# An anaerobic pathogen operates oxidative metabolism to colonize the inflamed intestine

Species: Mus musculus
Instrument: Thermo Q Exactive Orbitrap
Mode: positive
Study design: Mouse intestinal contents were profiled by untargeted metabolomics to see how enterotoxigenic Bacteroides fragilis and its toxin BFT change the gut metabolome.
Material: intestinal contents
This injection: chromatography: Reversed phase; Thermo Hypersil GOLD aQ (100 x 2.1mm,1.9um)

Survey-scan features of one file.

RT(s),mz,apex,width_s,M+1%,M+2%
363,118.0862,1.7e6,4,-,-
365,217.0974,1.6e6,3,15,-
365,396.1403,1.3e6,6,19,-
365,318.2024,9.9e5,3,14,-
365,288.1918,8.6e5,3,14,-
365,279.6842,7.9e5,3,33,-
365,383.1813,2.7e6,3,20,2
365,409.2156,1.5e6,3,21,6
366,392.1815,8.9e5,3,19,-
367,388.1026,8.4e5,3,20,-
368,263.1426,1.1e6,3,13,6
369,118.0862,1.7e6,3,-,-
369,345.2133,9.8e5,3,17,-
370,349.1507,1.1e6,3,16,3
370,344.2281,7.9e5,3,17,-
371,172.0970,8.1e5,4,-,-
371,118.0862,1.6e6,2,-,-
371,483.2452,8.9e5,5,23,4
371,252.1232,1.7e6,3,14,-
372,118.0862,1.6e6,2,-,-
372,427.7061,8.2e5,3,47,-
373,458.2652,9.6e5,3,28,-
373,118.0862,1.6e6,1,-,-
374,302.2076,2.5e6,3,16,-
374,263.1028,2.3e6,4,16,-
374,318.2025,1.1e6,3,17,-
374,288.1919,1.4e6,3,16,-
375,118.0862,1.7e6,3,-,-
375,85.0846,1.0e6,16,-,-
376,243.6864,1.0e6,3,26,-
376,310.6920,8.9e5,3,43,-
376,265.1548,3.8e6,3,15,1
377,393.1518,2.3e6,3,15,2
377,118.0862,1.7e6,2,-,-
378,359.2290,2.2e6,3,17,-
379,474.2602,2.5e6,3,27,4
380,118.0862,1.7e6,2,-,-
380,289.1395,3.5e6,3,11,-
381,671.3598,5.2e6,3,70,-
381,373.2446,1.9e6,3,16,-
381,118.0862,1.7e6,2,-,-
381,245.1861,3.9e6,3,12,-
382,314.7050,1.1e6,3,32,-
383,418.7062,2.8e6,3,48,-
383,263.1027,1.7e6,3,16,-
384,511.7632,1.4e6,3,51,-
384,265.1435,1.1e6,3,15,-
385,231.1129,1.4e6,3,15,-
386,83.0609,8.0e5,37,-,-
386,253.6580,1.5e6,3,24,-
386,345.2131,1.1e6,3,14,-
387,493.2810,2.2e6,3,31,6
388,309.6947,1.5e6,3,30,-
388,302.2075,1.4e6,3,15,-
389,227.1279,3.3e6,2,14,-
389,324.1112,1.3e6,3,14,5
389,244.1545,1.3e6,3,12,-
389,328.2231,1.1e6,3,19,-
389,565.1554,8.4e5,3,30,-
390,330.2079,8.1e5,3,45,-
390,451.2532,1.5e6,2,47,-
390,239.1391,8.1e5,3,13,-
391,345.2133,1.2e6,3,16,-
391,327.1703,9.0e5,3,24,-
391,288.1918,2.0e6,3,13,-
391,318.2024,1.7e6,4,-,-
391,253.6580,9.0e6,3,28,-
391,506.3089,4.8e6,2,25,4
391,434.2561,1.7e6,2,40,-
391,332.2180,1.3e6,3,18,-
391,319.2016,1.1e6,3,20,-
392,346.1973,1.1e6,3,20,-
392,85.0846,9.7e5,3,-,-
392,360.2129,3.2e6,3,16,2
393,363.7290,1.2e6,4,33,-
394,499.3280,2.9e6,3,31,5
394,250.1677,8.2e5,2,29,-
395,266.1751,1.2e6,3,17,-
395,328.2230,8.2e5,3,17,-
395,85.0846,8.7e5,1,-,-
395,538.9329,8.3e5,2,76,-
396,229.0973,5.0e6,3,14,-
396,245.1861,5.8e6,3,12,-
396,377.1455,1.8e6,3,20,-
397,211.1330,1.2e6,3,15,-
397,193.1225,9.7e5,3,14,-
398,515.3191,4.1e6,3,24,4
398,537.3009,9.7e5,3,27,-
398,394.2268,8.5e5,2,61,-
398,378.7072,1.8e6,5,39,-
398,311.1213,1.2e6,3,14,-
398,565.1553,2.4e6,2,28,8
399,346.1761,1.6e6,3,18,-
399,288.1917,1.5e6,3,14,-
399,765.3707,8.3e5,2,83,-
400,510.5831,1.4e6,2,79,-
400,501.2724,9.8e5,2,48,-
401,672.8594,1.7e6,3,68,-
401,302.2074,2.6e6,3,15,-
401,271.1728,7.2e6,4,33,-
